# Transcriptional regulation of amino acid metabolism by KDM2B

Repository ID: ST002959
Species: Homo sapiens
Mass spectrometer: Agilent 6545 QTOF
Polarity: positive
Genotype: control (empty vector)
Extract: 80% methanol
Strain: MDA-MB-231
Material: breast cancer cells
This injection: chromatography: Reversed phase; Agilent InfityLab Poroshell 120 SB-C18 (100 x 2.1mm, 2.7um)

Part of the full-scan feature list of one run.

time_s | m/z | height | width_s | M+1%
90 | 596.8905 | 1.8e5 | 10 | -
90 | 249.5694 | 1.6e5 | 4 | -
91 | 217.0678 | 4.9e5 | 4 | -
91 | 227.0630 | 4.3e5 | 4 | -
91 | 216.9220 | 3.1e5 | 4 | -
91 | 212.1125 | 3.0e5 | 3 | -
91 | 607.9222 | 2.0e5 | 15 | 31
91 | 505.9730 | 2.0e5 | 16 | -
92 | 254.5884 | 6.3e5 | 4 | -
92 | 261.0666 | 3.9e5 | 3 | -
92 | 235.6335 | 3.6e5 | 4 | -
92 | 508.1704 | 3.5e5 | 4 | 20
92 | 623.9453 | 1.8e5 | 12 | -
92 | 263.0634 | 1.7e5 | 3 | -
92 | 260.1963 | 1.6e5 | 6 | -
92 | 377.2024 | 1.6e5 | 4 | -
92 | 225.0357 | 1.5e5 | 3 | -
92 | 196.0730 | 1.0e6 | 3 | -
92 | 237.9908 | 9.0e5 | 4 | -
92 | 218.0056 | 5.4e5 | 5 | -
92 | 173.0918 | 4.9e5 | 3 | -
92 | 330.1303 | 4.4e5 | 3 | -
92 | 239.9872 | 2.9e5 | 4 | -
92 | 391.1927 | 1.9e5 | 3 | -
92 | 270.1175 | 1.8e5 | 5 | -
93 | 392.0331 | 1.5e6 | 4 | 13
93 | 233.1128 | 1.0e6 | 4 | 10
93 | 230.1131 | 5.7e5 | 5 | 14
93 | 226.1041 | 3.6e5 | 3 | -
93 | 246.1443 | 3.6e5 | 3 | -
93 | 220.0082 | 3.6e5 | 5 | -
93 | 468.0287 | 3.5e5 | 4 | -
93 | 282.0084 | 3.3e5 | 4 | -
93 | 490.0116 | 3.1e5 | 4 | -
93 | 275.0728 | 3.1e5 | 4 | -
93 | 695.1316 | 3.1e5 | 3 | -
93 | 333.0878 | 2.6e5 | 3 | -
93 | 386.0251 | 2.5e5 | 3 | -
93 | 717.1154 | 1.9e5 | 3 | -
93 | 267.0582 | 1.7e5 | 4 | -
